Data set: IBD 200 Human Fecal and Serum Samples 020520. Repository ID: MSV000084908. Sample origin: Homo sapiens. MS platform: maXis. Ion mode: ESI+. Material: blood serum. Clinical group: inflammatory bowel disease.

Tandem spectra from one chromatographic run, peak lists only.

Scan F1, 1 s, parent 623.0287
331.955 ... 6%
351.962 ... 5%
393.970 ... 14%
413.978 ... 8%
415.973 ... 8%
455.988 ... 13%
457.985 ... 4%
475.994 ... 17%
477.990 ... 28%
478.990 ... 5%
540.006 ... 75%
541.010 ... 9%
558.017 ... 27%
623.031 ... 100%

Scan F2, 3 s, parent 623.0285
289.943 ... 4%
331.955 ... 6%
351.963 ... 5%
393.970 ... 15%
395.973 ... 4%
413.978 ... 8%
415.974 ... 12%
455.988 ... 12%
475.995 ... 16%
477.990 ... 29%
540.006 ... 77%
541.012 ... 9%
558.015 ... 28%
623.032 ... 100%

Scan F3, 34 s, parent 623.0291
289.944 ... 4%
331.958 ... 6%
351.961 ... 5%
393.971 ... 14%
413.977 ... 9%
415.972 ... 12%
455.987 ... 12%
457.988 ... 4%
475.993 ... 17%
477.992 ... 30%
540.007 ... 76%
541.009 ... 7%
558.018 ... 20%
623.033 ... 100%

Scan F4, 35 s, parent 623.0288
331.955 ... 5%
351.961 ... 5%
393.972 ... 14%
413.979 ... 8%
415.975 ... 10%
455.989 ... 14%
457.987 ... 5%
475.996 ... 17%
477.988 ... 25%
478.985 ... 4%
540.005 ... 83%
541.009 ... 9%
558.016 ... 25%
623.032 ... 100%

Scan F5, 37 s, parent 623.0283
289.941 ... 4%
331.954 ... 8%
351.961 ... 4%
393.971 ... 16%
413.979 ... 6%
415.976 ... 10%
455.988 ... 14%
457.986 ... 4%
475.994 ... 18%
477.991 ... 28%
540.006 ... 73%
541.012 ... 11%
558.017 ... 28%
623.032 ... 100%

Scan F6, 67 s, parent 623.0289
269.938 ... 4%
331.956 ... 6%
351.962 ... 4%
353.955 ... 5%
393.972 ... 13%
413.975 ... 6%
415.974 ... 11%
455.990 ... 12%
475.997 ... 15%
477.991 ... 22%
540.007 ... 82%
541.006 ... 8%
558.016 ... 25%
623.032 ... 100%

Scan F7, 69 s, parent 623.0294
289.945 ... 5%
331.955 ... 5%
351.961 ... 5%
353.955 ... 6%
393.972 ... 13%
413.977 ... 7%
415.971 ... 7%
455.990 ... 12%
475.995 ... 14%
477.991 ... 26%
540.008 ... 71%
541.006 ... 8%
558.015 ... 23%
623.033 ... 100%

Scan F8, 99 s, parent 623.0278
331.956 ... 5%
351.960 ... 5%
393.972 ... 17%
413.979 ... 10%
415.977 ... 9%
455.986 ... 11%
457.985 ... 7%
475.994 ... 16%
477.990 ... 27%
478.994 ... 5%
540.005 ... 81%
541.010 ... 10%
558.018 ... 26%
623.032 ... 100%

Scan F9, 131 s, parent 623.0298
125.992 ... 5%
331.954 ... 9%
351.963 ... 6%
393.971 ... 12%
413.980 ... 13%
415.972 ... 13%
455.990 ... 15%
475.997 ... 15%
477.990 ... 33%
478.989 ... 6%
540.007 ... 81%
541.005 ... 11%
558.017 ... 26%
623.032 ... 100%

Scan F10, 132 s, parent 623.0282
269.938 ... 4%
289.946 ... 5%
331.954 ... 7%
393.972 ... 15%
413.980 ... 8%
415.974 ... 6%
455.990 ... 10%
457.982 ... 4%
475.994 ... 15%
477.992 ... 32%
540.007 ... 81%
541.011 ... 13%
558.016 ... 25%
623.032 ... 100%

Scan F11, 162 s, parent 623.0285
331.955 ... 8%
373.967 ... 5%
393.973 ... 15%
413.980 ... 11%
415.974 ... 9%
455.987 ... 9%
475.993 ... 18%
477.991 ... 38%
478.990 ... 5%
540.007 ... 91%
541.009 ... 14%
558.016 ... 22%
559.020 ... 5%
623.033 ... 100%

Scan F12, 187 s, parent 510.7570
86.098 ... 12%
120.083 ... 13%
175.119 ... 7%
185.129 ... 7%
217.099 ... 5%
235.109 ... 100%
236.111 ... 12%
263.103 ... 70%
264.107 ... 11%
376.187 ... 20%
377.192 ... 4%
445.253 ... 42%
446.256 ... 10%
447.228 ... 7%

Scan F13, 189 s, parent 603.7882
120.083 ... 83%
284.088 ... 39%
302.098 ... 66%
403.163 ... 59%
404.172 ... 20%
421.175 ... 47%
431.158 ... 73%
445.253 ... 100%
534.256 ... 25%
544.240 ... 30%
562.254 ... 31%
574.294 ... 82%
575.302 ... 36%
603.789 ... 39%

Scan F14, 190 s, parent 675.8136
145.061 ... 10%
274.104 ... 10%
331.122 ... 12%
428.146 ... 15%
445.255 ... 33%
446.154 ... 24%
574.295 ... 36%
575.297 ... 10%
593.218 ... 23%
604.292 ... 10%
645.335 ... 63%
646.336 ... 29%
666.809 ... 8%
675.819 ... 100%

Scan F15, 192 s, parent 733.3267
242.079 ... 10%
260.090 ... 13%
389.131 ... 27%
445.251 ... 31%
561.180 ... 12%
574.295 ... 27%
632.301 ... 13%
632.803 ... 11%
644.012 ... 13%
645.332 ... 56%
646.336 ... 18%
708.247 ... 13%
724.327 ... 14%
733.329 ... 100%

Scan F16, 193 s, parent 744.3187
461.244 ... 7%
489.224 ... 10%
632.302 ... 5%
679.421 ... 6%
686.801 ... 9%
687.308 ... 7%
744.322 ... 100%

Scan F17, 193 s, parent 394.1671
58.962 ... 100%
98.979 ... 9%
100.973 ... 12%
120.080 ... 22%
121.085 ... 11%
131.003 ... 36%
149.014 ... 17%
229.928 ... 8%
249.973 ... 9%
288.993 ... 11%
289.984 ... 14%
307.997 ... 21%
371.861 ... 9%
392.202 ... 17%

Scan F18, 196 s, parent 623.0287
269.939 ... 4%
289.945 ... 4%
351.961 ... 4%
393.973 ... 14%
413.978 ... 7%
415.974 ... 11%
455.985 ... 11%
475.994 ... 15%
477.989 ... 21%
540.006 ... 73%
541.011 ... 5%
558.017 ... 23%
559.023 ... 4%
623.032 ... 100%

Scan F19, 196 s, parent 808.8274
354.077 ... 4%
445.254 ... 8%
540.134 ... 13%
574.287 ... 5%
645.329 ... 14%
646.327 ... 8%
666.816 ... 5%
712.173 ... 5%
758.429 ... 8%
759.846 ... 15%
760.348 ... 14%
760.845 ... 7%
800.831 ... 4%
808.833 ... 100%

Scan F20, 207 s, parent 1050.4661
418.190 ... 5%
489.231 ... 17%
490.234 ... 6%
544.234 ... 6%
562.250 ... 5%
615.272 ... 4%
616.285 ... 5%
633.296 ... 10%
744.312 ... 5%
762.326 ... 15%
819.349 ... 4%
1032.459 ... 5%
1033.465 ... 3%
1050.472 ... 100%

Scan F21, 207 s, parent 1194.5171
777.346 ... 4%
860.834 ... 4%
906.396 ... 7%
1194.526 ... 100%

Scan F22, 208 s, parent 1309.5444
821.348 ... 3%
892.374 ... 3%
1021.393 ... 3%
1309.549 ... 100%

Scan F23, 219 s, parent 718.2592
120.082 ... 6%
441.155 ... 6%
473.686 ... 4%
622.028 ... 4%
654.862 ... 4%
674.240 ... 5%
674.720 ... 4%
682.245 ... 7%
701.757 ... 5%
709.246 ... 6%
718.263 ... 100%

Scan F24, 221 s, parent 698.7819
120.082 ... 58%
121.085 ... 6%
177.089 ... 100%
178.092 ... 10%
207.114 ... 5%
235.109 ... 19%
240.138 ... 5%
268.133 ... 5%
324.157 ... 27%
325.159 ... 5%
337.154 ... 5%
382.174 ... 12%
497.198 ... 9%
611.250 ... 8%

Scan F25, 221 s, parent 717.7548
120.081 ... 1%
177.090 ... 2%
324.160 ... 1%
469.665 ... 2%
470.159 ... 1%
584.694 ... 1%
615.719 ... 1%
673.228 ... 1%
682.239 ... 5%
682.745 ... 3%
708.757 ... 2%
709.255 ... 3%
709.754 ... 2%
717.759 ... 100%

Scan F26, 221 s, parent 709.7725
120.083 ... 98%
121.088 ... 9%
159.078 ... 11%
177.088 ... 100%
235.109 ... 13%
324.157 ... 30%
346.137 ... 14%
497.201 ... 10%
550.229 ... 9%
665.251 ... 14%
700.776 ... 8%
701.273 ... 13%
701.768 ... 13%
709.775 ... 13%

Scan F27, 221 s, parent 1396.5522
657.286 ... 27%
658.290 ... 18%
740.280 ... 17%
869.325 ... 18%
870.334 ... 20%
926.339 ... 27%
1073.415 ... 100%
1074.412 ... 58%
1220.492 ... 65%
1221.481 ... 64%
1222.482 ... 19%
1307.519 ... 25%
1308.521 ... 21%
1396.564 ... 93%

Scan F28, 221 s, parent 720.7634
469.664 ... 3%
470.166 ... 2%
527.176 ... 4%
584.694 ... 3%
682.244 ... 7%
682.738 ... 6%
683.238 ... 2%
709.250 ... 3%
709.748 ... 4%
717.760 ... 91%
718.258 ... 100%
718.760 ... 54%
719.259 ... 18%
720.767 ... 41%

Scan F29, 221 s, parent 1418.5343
986.632 ... 5%
1239.665 ... 5%
1301.221 ... 5%
1418.550 ... 100%

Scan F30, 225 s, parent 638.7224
120.083 ... 11%
166.092 ... 7%
482.659 ... 8%
483.150 ... 9%
556.694 ... 5%
565.189 ... 31%
565.693 ... 10%
629.723 ... 6%
630.212 ... 5%
630.723 ... 7%
638.727 ... 100%

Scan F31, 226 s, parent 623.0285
331.959 ... 7%
351.962 ... 4%
391.977 ... 4%
393.971 ... 13%
413.981 ... 8%
415.972 ... 7%
455.985 ... 12%
475.995 ... 13%
477.991 ... 26%
540.007 ... 71%
541.010 ... 7%
558.018 ... 23%
559.015 ... 4%
623.032 ... 100%

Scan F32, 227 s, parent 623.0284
291.943 ... 4%
331.957 ... 6%
351.959 ... 5%
353.956 ... 4%
393.973 ... 14%
413.978 ... 8%
415.975 ... 8%
455.987 ... 12%
475.996 ... 16%
477.991 ... 37%
540.007 ... 82%
541.007 ... 12%
558.018 ... 25%
623.032 ... 100%

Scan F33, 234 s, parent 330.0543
86.029 ... 23%
108.045 ... 97%
156.012 ... 61%
156.076 ... 79%
223.121 ... 29%
305.003 ... 24%
311.083 ... 100%

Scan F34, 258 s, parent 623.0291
289.945 ... 4%
331.951 ... 4%
351.959 ... 6%
393.974 ... 13%
413.977 ... 10%
415.972 ... 12%
455.988 ... 12%
475.995 ... 13%
477.989 ... 26%
478.994 ... 4%
540.006 ... 70%
541.007 ... 10%
558.016 ... 20%
623.032 ... 100%

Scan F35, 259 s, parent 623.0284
331.953 ... 6%
351.963 ... 4%
393.972 ... 13%
413.978 ... 8%
415.971 ... 6%
455.989 ... 15%
457.986 ... 5%
475.993 ... 15%
477.992 ... 30%
478.994 ... 4%
540.006 ... 79%
541.007 ... 11%
558.018 ... 31%
623.031 ... 100%

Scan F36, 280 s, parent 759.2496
184.075 ... 11%
223.098 ... 9%
235.066 ... 31%
253.077 ... 26%
271.086 ... 13%
279.055 ... 17%
297.067 ... 19%
315.078 ... 23%
431.176 ... 36%
475.165 ... 58%
476.168 ... 13%
519.153 ... 100%
520.159 ... 34%
537.161 ... 9%

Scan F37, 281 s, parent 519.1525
167.039 ... 10%
181.088 ... 20%
223.102 ... 5%
235.066 ... 100%
236.071 ... 22%
253.076 ... 100%
254.077 ... 14%
271.088 ... 36%
279.055 ... 19%
297.067 ... 10%
315.077 ... 11%
431.178 ... 6%
513.113 ... 4%
515.105 ... 4%

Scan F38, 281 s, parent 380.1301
137.099 ... 10%
181.087 ... 100%
182.090 ... 8%
197.116 ... 8%
235.065 ... 49%
236.066 ... 7%
253.077 ... 56%
254.082 ... 8%
256.063 ... 6%
271.091 ... 19%
272.090 ... 8%
279.055 ... 8%
281.018 ... 8%
363.049 ... 7%

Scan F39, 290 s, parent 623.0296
289.947 ... 5%
290.927 ... 4%
351.964 ... 5%
393.972 ... 14%
413.980 ... 9%
415.975 ... 8%
455.986 ... 20%
475.993 ... 15%
477.991 ... 28%
478.982 ... 4%
540.007 ... 86%
541.007 ... 10%
558.017 ... 25%
623.031 ... 100%

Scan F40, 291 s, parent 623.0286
289.943 ... 6%
331.955 ... 8%
351.961 ... 6%
393.973 ... 11%
413.978 ... 6%
415.974 ... 9%
455.986 ... 13%
475.995 ... 16%
477.989 ... 32%
478.996 ... 5%
540.006 ... 76%
541.005 ... 6%
558.016 ... 22%
623.032 ... 100%

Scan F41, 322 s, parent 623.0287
331.955 ... 7%
351.962 ... 5%
393.971 ... 13%
413.976 ... 11%
415.974 ... 17%
455.989 ... 16%
457.983 ... 5%
475.995 ... 13%
477.991 ... 32%
478.986 ... 5%
540.006 ... 83%
541.008 ... 10%
558.016 ... 29%
623.032 ... 100%

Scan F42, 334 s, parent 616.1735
375.028 ... 1%
393.976 ... 1%
398.236 ... 1%
415.976 ... 1%
498.156 ... 1%
540.015 ... 1%
544.156 ... 1%
555.167 ... 2%
557.163 ... 25%
558.167 ... 13%
559.175 ... 2%
599.183 ... 1%
614.183 ... 7%
616.177 ... 100%

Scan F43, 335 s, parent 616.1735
498.146 ... 1%
543.147 ... 1%
544.152 ... 1%
555.171 ... 2%
556.176 ... 1%
557.163 ... 33%
558.167 ... 13%
559.172 ... 3%
614.181 ... 6%
616.177 ... 100%

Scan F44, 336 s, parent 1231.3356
226.958 ... 5%
613.173 ... 7%
615.159 ... 12%
616.169 ... 22%
1229.351 ... 15%
1231.344 ... 100%

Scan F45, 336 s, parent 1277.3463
295.203 ... 4%
615.171 ... 9%
616.168 ... 4%
1229.344 ... 15%
1230.338 ... 14%
1231.345 ... 100%
1232.345 ... 74%
1233.352 ... 33%
1234.341 ... 8%

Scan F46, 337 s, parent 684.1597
498.148 ... 12%
521.141 ... 81%
522.144 ... 25%
539.151 ... 12%
579.147 ... 13%
594.164 ... 56%
595.175 ... 28%
616.179 ... 35%
617.184 ... 12%
626.155 ... 13%
638.160 ... 60%
639.159 ... 21%
656.168 ... 100%
657.176 ... 33%

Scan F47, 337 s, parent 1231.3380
615.173 ... 14%
616.178 ... 11%
617.180 ... 4%
1213.348 ... 3%
1229.344 ... 15%
1231.338 ... 100%

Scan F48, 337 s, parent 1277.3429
571.179 ... 4%
615.180 ... 6%
616.173 ... 6%
617.168 ... 3%
1228.657 ... 2%
1229.362 ... 9%
1230.350 ... 12%
1231.347 ... 100%
1232.343 ... 89%
1233.349 ... 28%
1234.337 ... 9%
1235.322 ... 3%
1274.461 ... 2%

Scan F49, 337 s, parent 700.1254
99.988 ... 8%
314.933 ... 7%
492.238 ... 7%
521.138 ... 8%
609.152 ... 6%
644.014 ... 8%
654.121 ... 41%
655.128 ... 15%
656.144 ... 7%
660.139 ... 7%
672.134 ... 100%
673.136 ... 26%
690.146 ... 30%
691.146 ... 10%

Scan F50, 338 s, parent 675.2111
521.138 ... 3%
525.802 ... 2%
557.163 ... 5%
594.170 ... 3%
614.174 ... 7%
615.182 ... 4%
616.177 ... 100%
617.179 ... 54%
618.184 ... 13%
619.185 ... 2%
628.161 ... 2%
638.149 ... 3%
656.171 ... 3%

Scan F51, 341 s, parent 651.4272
73.070 ... 5%
319.003 ... 5%
614.184 ... 12%
615.182 ... 9%
616.179 ... 36%
651.428 ... 100%

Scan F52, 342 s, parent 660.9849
366.183 ... 4%
544.166 ... 4%
557.171 ... 7%
558.165 ... 14%
559.163 ... 7%
560.143 ... 5%
570.169 ... 4%
614.157 ... 4%
616.177 ... 41%
617.036 ... 4%
617.181 ... 100%
618.182 ... 47%
619.182 ... 11%
659.416 ... 9%

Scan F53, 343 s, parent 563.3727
442.491 ... 5%
563.376 ... 100%

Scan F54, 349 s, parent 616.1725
527.149 ... 3%
528.161 ... 6%
540.007 ... 6%
554.141 ... 5%
555.157 ... 3%
557.165 ... 30%
558.166 ... 15%
559.171 ... 4%
572.151 ... 25%
573.155 ... 13%
574.164 ... 4%
586.168 ... 6%
614.166 ... 23%
616.176 ... 100%

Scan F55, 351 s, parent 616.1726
477.994 ... 3%
528.161 ... 5%
540.007 ... 6%
554.142 ... 5%
555.141 ... 4%
557.163 ... 30%
558.020 ... 4%
558.167 ... 13%
572.150 ... 46%
573.155 ... 14%
574.148 ... 5%
586.165 ... 8%
614.169 ... 31%
616.177 ... 100%

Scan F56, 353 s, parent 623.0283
331.952 ... 8%
351.959 ... 6%
393.972 ... 13%
395.969 ... 4%
413.978 ... 8%
415.973 ... 12%
455.988 ... 15%
457.987 ... 5%
475.996 ... 14%
477.993 ... 22%
540.006 ... 66%
541.009 ... 10%
558.017 ... 20%
623.032 ... 100%

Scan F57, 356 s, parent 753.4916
99.988 ... 2%
129.053 ... 3%
184.076 ... 100%
185.075 ... 3%
452.823 ... 2%
454.512 ... 2%
753.496 ... 42%

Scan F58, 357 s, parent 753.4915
146.978 ... 3%
184.075 ... 100%
226.955 ... 3%
535.810 ... 2%
753.496 ... 35%

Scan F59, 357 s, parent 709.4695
499.452 ... 6%
709.469 ... 100%

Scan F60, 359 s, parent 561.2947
104.109 ... 32%
105.112 ... 1%
240.107 ... 1%
291.141 ... 1%
359.268 ... 2%
461.209 ... 1%
477.180 ... 1%
505.136 ... 2%
505.234 ... 100%
506.235 ... 24%
524.314 ... 3%
532.762 ... 1%
559.319 ... 2%
561.296 ... 3%

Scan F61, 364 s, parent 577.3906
104.107 ... 11%
161.132 ... 6%
311.188 ... 9%
577.389 ... 100%

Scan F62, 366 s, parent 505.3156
143.077 ... 7%
337.210 ... 5%
425.834 ... 7%
502.309 ... 13%
505.316 ... 100%

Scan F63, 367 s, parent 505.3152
97.067 ... 4%
173.119 ... 5%
361.280 ... 13%
417.040 ... 5%
445.231 ... 6%
502.329 ... 6%
505.315 ... 100%

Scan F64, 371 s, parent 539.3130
86.097 ... 3%
104.108 ... 8%
146.983 ... 24%
154.002 ... 3%
184.075 ... 100%
200.948 ... 3%
216.930 ... 3%
258.112 ... 3%
288.923 ... 2%
308.257 ... 3%
309.263 ... 6%
337.273 ... 9%
338.285 ... 4%
483.251 ... 33%

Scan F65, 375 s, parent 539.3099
86.098 ... 4%
104.108 ... 58%
105.112 ... 3%
146.985 ... 4%
184.074 ... 5%
337.274 ... 6%
473.196 ... 3%
483.249 ... 100%
484.252 ... 17%
502.328 ... 6%
503.335 ... 3%
509.781 ... 6%
510.280 ... 3%
539.313 ... 22%

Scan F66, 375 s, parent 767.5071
104.107 ... 29%
105.110 ... 3%
184.075 ... 16%
185.075 ... 3%
383.169 ... 3%
483.254 ... 5%
539.325 ... 3%
542.320 ... 6%
543.320 ... 3%
767.514 ... 100%

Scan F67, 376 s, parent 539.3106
86.098 ... 4%
104.108 ... 75%
146.984 ... 4%
184.075 ... 53%
258.111 ... 2%
337.275 ... 4%
483.248 ... 100%
484.252 ... 14%
502.331 ... 7%
503.329 ... 2%
509.773 ... 4%
510.277 ... 2%
526.331 ... 8%
539.315 ... 12%

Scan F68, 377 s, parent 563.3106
104.109 ... 71%
133.087 ... 3%
146.981 ... 3%
183.946 ... 3%
184.075 ... 28%
484.803 ... 3%
505.243 ... 4%
507.250 ... 100%
508.257 ... 22%
526.330 ... 4%
550.350 ... 3%
563.311 ... 7%

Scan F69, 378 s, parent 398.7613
86.096 ... 7%
137.001 ... 8%
181.028 ... 6%
184.073 ... 9%
240.034 ... 6%
295.196 ... 14%
313.206 ... 10%
319.197 ... 95%
320.197 ... 14%
337.208 ... 100%
339.221 ... 6%
355.214 ... 7%
379.316 ... 12%
397.190 ... 6%

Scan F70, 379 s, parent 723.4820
184.076 ... 11%
185.078 ... 4%
612.985 ... 4%
723.485 ... 100%

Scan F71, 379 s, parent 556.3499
217.039 ... 5%
512.044 ... 5%
540.305 ... 6%
556.351 ... 100%

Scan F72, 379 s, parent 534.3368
104.108 ... 11%
145.122 ... 5%
318.889 ... 4%
472.261 ... 6%
531.329 ... 8%
534.339 ... 100%

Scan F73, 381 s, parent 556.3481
104.108 ... 18%
159.139 ... 5%
313.276 ... 5%
401.066 ... 5%
431.200 ... 6%
459.238 ... 5%
468.908 ... 6%
486.141 ... 5%
501.996 ... 5%
527.271 ... 5%
556.350 ... 100%

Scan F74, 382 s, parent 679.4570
104.108 ... 7%
184.075 ... 13%
363.181 ... 4%
580.292 ... 4%
679.461 ... 100%

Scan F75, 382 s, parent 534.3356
133.088 ... 5%
145.125 ... 7%
314.186 ... 4%
449.188 ... 4%
465.995 ... 4%
483.712 ... 4%
531.325 ... 5%
534.336 ... 100%

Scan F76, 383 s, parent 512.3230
89.062 ... 5%
97.066 ... 4%
133.086 ... 3%
184.072 ... 4%
384.844 ... 3%
445.085 ... 3%
460.211 ... 3%
509.328 ... 5%
512.325 ... 100%

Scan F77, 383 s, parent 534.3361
478.248 ... 5%
492.235 ... 5%
517.274 ... 5%
531.335 ... 5%
534.337 ... 100%

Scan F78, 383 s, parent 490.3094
133.087 ... 4%
274.598 ... 4%
419.642 ... 4%
487.292 ... 4%
490.312 ... 100%

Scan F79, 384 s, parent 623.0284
291.946 ... 4%
331.954 ... 8%
351.960 ... 7%
393.973 ... 14%
413.978 ... 5%
415.973 ... 9%
455.987 ... 13%
475.995 ... 14%
477.989 ... 30%
478.990 ... 5%
540.009 ... 89%
541.010 ... 14%
558.018 ... 25%
623.032 ... 100%

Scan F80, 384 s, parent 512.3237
439.037 ... 5%
468.366 ... 8%
509.206 ... 4%
509.312 ... 4%
512.328 ... 100%

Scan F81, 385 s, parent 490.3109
133.087 ... 9%
221.120 ... 7%
358.822 ... 5%
391.192 ... 6%
425.958 ... 6%
440.950 ... 5%
445.741 ... 7%
487.304 ... 8%
490.311 ... 100%

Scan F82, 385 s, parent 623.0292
331.954 ... 5%
393.968 ... 12%
413.976 ... 8%
415.976 ... 8%
455.993 ... 11%
475.997 ... 15%
476.997 ... 4%
477.988 ... 23%
478.978 ... 5%
540.008 ... 66%
541.008 ... 5%
558.017 ... 22%
559.019 ... 4%
623.033 ... 100%

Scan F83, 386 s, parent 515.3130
86.098 ... 3%
104.108 ... 64%
105.112 ... 3%
146.983 ... 4%
313.278 ... 7%
459.249 ... 100%
460.251 ... 16%
478.263 ... 3%
478.331 ... 9%
479.330 ... 3%
485.776 ... 9%
486.279 ... 4%
512.321 ... 3%
515.313 ... 24%

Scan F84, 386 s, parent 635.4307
104.109 ... 55%
140.068 ... 6%
184.073 ... 23%
251.125 ... 7%
262.086 ... 9%
297.123 ... 10%
431.173 ... 7%
459.246 ... 32%
482.734 ... 15%
484.677 ... 6%
489.154 ... 6%
518.323 ... 21%
519.345 ... 6%
635.438 ... 100%

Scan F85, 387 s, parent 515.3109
86.098 ... 5%
104.108 ... 73%
105.112 ... 3%
146.983 ... 6%
313.274 ... 9%
459.249 ... 100%
460.254 ... 15%
478.264 ... 3%
478.331 ... 11%
479.333 ... 3%
485.777 ... 10%
486.278 ... 6%
486.779 ... 2%
515.314 ... 27%

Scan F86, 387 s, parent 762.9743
104.108 ... 41%
105.112 ... 4%
184.075 ... 63%
185.078 ... 12%
459.251 ... 7%
496.345 ... 3%
497.342 ... 4%
515.312 ... 18%
515.815 ... 9%
518.322 ... 100%
519.323 ... 23%
759.574 ... 60%
760.579 ... 28%
762.978 ... 38%

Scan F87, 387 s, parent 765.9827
104.108 ... 56%
459.250 ... 8%
460.251 ... 4%
478.332 ... 4%
496.339 ... 11%
497.344 ... 5%
515.313 ... 17%
515.815 ... 10%
518.322 ... 100%
519.326 ... 41%
520.321 ... 4%
762.978 ... 38%
763.477 ... 39%
763.981 ... 17%

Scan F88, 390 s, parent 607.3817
89.058 ... 6%
104.109 ... 12%
133.086 ... 6%
133.115 ... 6%
144.081 ... 6%
337.195 ... 6%
403.240 ... 6%
504.279 ... 6%
544.327 ... 9%
560.313 ... 9%
593.826 ... 6%
604.378 ... 7%
607.383 ... 100%

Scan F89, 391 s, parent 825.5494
184.073 ... 8%
341.319 ... 4%
502.328 ... 5%
825.552 ... 100%

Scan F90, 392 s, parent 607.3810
104.109 ... 7%
133.091 ... 5%
177.114 ... 5%
199.092 ... 5%
473.222 ... 5%
503.321 ... 5%
504.282 ... 5%
560.306 ... 9%
607.387 ... 100%

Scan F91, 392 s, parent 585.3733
89.060 ... 9%
145.126 ... 7%
191.126 ... 8%
518.322 ... 9%
537.316 ... 4%
582.368 ... 7%
582.865 ... 5%
583.350 ... 6%
585.375 ... 100%
